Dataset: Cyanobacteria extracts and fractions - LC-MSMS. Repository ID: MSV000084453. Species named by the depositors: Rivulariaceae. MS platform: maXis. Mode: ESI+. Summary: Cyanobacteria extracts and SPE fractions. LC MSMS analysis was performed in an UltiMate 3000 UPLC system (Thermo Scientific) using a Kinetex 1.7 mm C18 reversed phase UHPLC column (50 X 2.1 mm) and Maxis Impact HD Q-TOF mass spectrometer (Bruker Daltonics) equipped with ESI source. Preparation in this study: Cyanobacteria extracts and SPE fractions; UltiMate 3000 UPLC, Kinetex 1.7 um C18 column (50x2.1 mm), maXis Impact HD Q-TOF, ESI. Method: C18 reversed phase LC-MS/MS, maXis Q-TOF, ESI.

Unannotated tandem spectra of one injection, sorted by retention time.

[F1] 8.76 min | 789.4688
MAJOR [> 30 %] at m/z 789.4694, 198.9548, 194.9830.
MODERATE [10–30 %] at m/z 573.4871.
MINOR [≤ 10 %] at m/z 621.4728, 600.5075, 599.4991, 574.4906, 511.2339, 489.2547, 323.1831, 284.7994, 216.9675, 199.9570.

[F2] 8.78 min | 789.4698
MAJOR [> 30 %] at m/z 789.4687, 198.9546, 194.9824.
MODERATE [10–30 %] at m/z 599.5023, 573.4830.
MINOR [≤ 10 %] at m/z 621.4776, 574.4871, 511.2316, 489.2595, 437.1967, 323.1843, 284.8006, 216.9665, 176.9699.

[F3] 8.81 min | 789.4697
MAJOR [> 30 %] at m/z 789.4694, 198.9540, 194.9828.
MODERATE [10–30 %] at m/z 599.5010, 573.4861.
MINOR [≤ 10 %] at m/z 621.4863, 574.4852, 511.2415, 489.2525, 437.2003, 323.1904, 284.8008, 216.9645, 216.9042.

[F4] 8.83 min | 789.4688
MAJOR [> 30 %] at m/z 789.4700, 198.9552, 194.9820.
MODERATE [10–30 %] at m/z 599.5020, 573.4905.
MINOR [≤ 10 %] at m/z 621.4784, 600.5098, 574.4888, 511.2393, 489.2520, 437.1966, 323.1844, 284.7986, 216.9618.

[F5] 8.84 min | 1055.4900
MAJOR [> 30 %] at m/z 888.5743, 887.5718, 609.2713.
MODERATE [10–30 %] at m/z 889.5800, 610.2767, 608.2640, 591.2573.
MINOR [≤ 10 %] at m/z 910.5635, 909.5566, 890.5969, 789.4622, 611.2815, 592.2625, 549.2567.

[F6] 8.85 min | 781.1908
MAJOR [> 30 %] at m/z 781.1904.
MINOR [≤ 10 %] at m/z 431.0794, 361.0169, 360.0200, 359.0229, 357.0599, 356.0607, 355.0614, 342.7603, 301.0452, 299.0485, 286.9910, 284.9947, 223.0432.

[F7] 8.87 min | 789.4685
MAJOR [> 30 %] at m/z 789.4702, 198.9550, 194.9824.
MODERATE [10–30 %] at m/z 786.1884, 573.4864, 216.9667.
MINOR [≤ 10 %] at m/z 787.1856, 621.4936, 600.5197, 599.5059, 511.2395, 489.2526, 284.7979, 199.9588.

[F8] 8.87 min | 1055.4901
MAJOR [> 30 %] at m/z 888.5763, 887.5734, 609.2704.
MODERATE [10–30 %] at m/z 889.5786, 610.2758, 591.2588.
MINOR [≤ 10 %] at m/z 910.5571, 909.5593, 631.2573, 611.2839, 608.2654, 592.2671, 550.2518, 549.2456.

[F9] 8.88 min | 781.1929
MAJOR [> 30 %] at m/z 781.1894.
MINOR [≤ 10 %] at m/z 779.4766, 777.5369, 431.0721, 429.0804, 373.0861, 371.0986, 360.0271, 359.0151, 357.0560, 343.0034, 226.9322, 224.0463, 80.9128.

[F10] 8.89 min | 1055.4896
MAJOR [> 30 %] at m/z 888.5782, 887.5724, 609.2690.
MODERATE [10–30 %] at m/z 889.5761, 610.2747, 608.2623, 591.2634.
MINOR [≤ 10 %] at m/z 911.5637, 910.5581, 909.5668, 890.5894, 631.2471, 611.2745, 592.2671.

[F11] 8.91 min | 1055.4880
MAJOR [> 30 %] at m/z 888.5762, 887.5752, 609.2700.
MODERATE [10–30 %] at m/z 889.5818, 610.2758, 608.2600.
MINOR [≤ 10 %] at m/z 909.5536, 890.5867, 631.2541, 611.2796, 592.2634, 591.2641, 549.2526, 355.0648.

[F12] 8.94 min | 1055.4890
MAJOR [> 30 %] at m/z 888.5780, 887.5735, 609.2697.
MODERATE [10–30 %] at m/z 889.5803, 610.2722, 608.2664, 591.2595.
MINOR [≤ 10 %] at m/z 910.5692, 909.5565, 890.5837, 631.2581, 611.2787, 592.2636, 549.2466.

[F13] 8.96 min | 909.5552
MAJOR [> 30 %] at m/z 909.5558, 632.2560, 631.2531.
MODERATE [10–30 %] at m/z 581.2150.
MINOR [≤ 10 %] at m/z 633.2588, 613.2419, 587.2650, 582.2175, 555.2383, 537.2237, 429.0843, 355.0602, 299.0490, 239.0783.

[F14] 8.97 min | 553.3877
MAJOR [> 30 %] at m/z 553.3874, 550.6274, 313.1690.
MODERATE [10–30 %] at m/z 551.6326, 314.1714, 284.8011.
MINOR [≤ 10 %] at m/z 459.3613, 355.0541, 315.1651, 223.0410, 187.1254, 184.8699, 158.9387, 123.0869.

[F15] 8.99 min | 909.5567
MAJOR [> 30 %] at m/z 909.5566, 632.2567, 631.2542.
MODERATE [10–30 %] at m/z 581.2168, 355.0606.
MINOR [≤ 10 %] at m/z 633.2604, 613.2416, 599.2283, 587.2627, 582.2178, 555.2349, 537.2234, 429.0835, 359.0206.

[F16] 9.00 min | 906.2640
MAJOR [> 30 %] at m/z 631.2531.
MODERATE [10–30 %] at m/z 632.2567, 581.2130, 355.0609.
MINOR [≤ 10 %] at m/z 633.2588, 613.2391, 587.2612, 582.2188, 555.2382, 537.2278, 429.0791, 359.0185, 299.0481, 239.0772.

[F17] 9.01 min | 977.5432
MAJOR [> 30 %] at m/z 910.5574, 909.5562, 871.5179, 631.2545.
MODERATE [10–30 %] at m/z 931.5334, 911.5680, 872.5031, 632.2562.
MINOR [≤ 10 %] at m/z 932.5479, 901.5333, 873.5318, 633.2527, 593.2264, 587.2736.

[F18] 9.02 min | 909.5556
MAJOR [> 30 %] at m/z 909.5562, 632.2556, 631.2526.
MODERATE [10–30 %] at m/z 581.2134.
MINOR [≤ 10 %] at m/z 633.2612, 613.2405, 599.2259, 587.2627, 582.2180, 556.2408, 555.2336, 537.2216, 429.0815, 355.0612.

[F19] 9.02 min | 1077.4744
MAJOR [> 30 %] at m/z 910.5574, 909.5557, 631.2543.
MODERATE [10–30 %] at m/z 911.5695, 632.2558.
MINOR [≤ 10 %] at m/z 912.5662, 887.5754, 633.2615, 609.2737, 587.2581, 581.2127, 555.2397, 537.2200, 355.0650.

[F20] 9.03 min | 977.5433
MAJOR [> 30 %] at m/z 910.5577, 909.5552, 632.2567, 631.2513.
MODERATE [10–30 %] at m/z 911.5636, 872.5232, 871.5079, 633.2531, 594.2234, 593.2168, 581.2106.
MINOR [≤ 10 %] at m/z 932.5504, 931.5385, 901.5219.

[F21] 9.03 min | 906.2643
MAJOR [> 30 %] at m/z 632.2565, 631.2534.
MODERATE [10–30 %] at m/z 581.2147, 429.0819, 355.0608.
MINOR [≤ 10 %] at m/z 633.2591, 613.2436, 587.2631, 555.2380, 537.2237, 430.0845, 359.0219, 299.0507, 239.0790.

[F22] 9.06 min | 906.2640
MAJOR [> 30 %] at m/z 632.2566, 631.2534.
MODERATE [10–30 %] at m/z 581.2148, 429.0813, 355.0601.
MINOR [≤ 10 %] at m/z 613.2440, 587.2618, 555.2373, 537.2267, 430.0833, 359.0186, 356.0598, 299.0479, 239.0773.

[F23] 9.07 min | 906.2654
MAJOR [> 30 %] at m/z 631.2526.
MODERATE [10–30 %] at m/z 632.2568, 581.2142, 429.0826, 359.0213, 355.0603.
MINOR [≤ 10 %] at m/z 613.2434, 587.2640, 555.2354, 537.2208, 430.0854, 356.0630, 299.0491, 239.0777.

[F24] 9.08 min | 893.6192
MAJOR [> 30 %] at m/z 890.5828, 889.5811, 611.2778, 610.2726.
MODERATE [10–30 %] at m/z 893.6149, 891.5803, 615.3186, 612.2819, 609.2686, 593.2649, 592.2647, 551.2505, 550.2510, 346.1820.

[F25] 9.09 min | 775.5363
MAJOR [> 30 %] at m/z 775.5345.
MODERATE [10–30 %] at m/z 495.2902.
MINOR [≤ 10 %] at m/z 773.5295, 600.5061, 522.3190, 521.3068, 497.3074, 496.2902, 311.2456, 243.0672, 237.2103, 226.9308, 198.9557, 123.0890.

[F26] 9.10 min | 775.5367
MAJOR [> 30 %] at m/z 775.5364.
MODERATE [10–30 %] at m/z 495.2882.
MINOR [≤ 10 %] at m/z 600.5115, 522.3124, 521.3068, 496.2903, 355.0555, 337.2678, 311.2467, 284.7999, 226.9320, 216.9036, 198.9539, 80.9137.

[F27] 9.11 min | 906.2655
MAJOR [> 30 %] at m/z 632.2571, 631.2538.
MODERATE [10–30 %] at m/z 581.2147, 429.0806, 355.0595.
MINOR [≤ 10 %] at m/z 613.2389, 587.2620, 555.2357, 537.2260, 430.0845, 359.0233, 356.0594, 299.0493, 239.0777.

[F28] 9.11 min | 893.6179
MAJOR [> 30 %] at m/z 890.5837, 889.5767, 615.3206, 612.2800, 611.2748, 610.2726, 609.2696, 593.2651.
MODERATE [10–30 %] at m/z 891.5821, 592.2667, 551.2567, 550.2465, 541.2432, 390.1769.

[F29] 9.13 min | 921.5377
MAJOR [> 30 %] at m/z 921.5367, 645.2283, 644.2316, 643.2310, 626.2253, 625.2216.
MODERATE [10–30 %] at m/z 646.2330, 642.2244, 627.2239.
MINOR [≤ 10 %] at m/z 903.5199, 628.2259, 593.1969, 583.2103, 551.2565.

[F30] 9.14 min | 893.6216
MAJOR [> 30 %] at m/z 890.5817, 889.5767, 615.3216, 612.2819, 611.2786, 610.2716, 571.3293, 541.2430, 390.1736, 346.1809.
MODERATE [10–30 %] at m/z 893.6182, 891.5800, 850.6323, 609.2687.
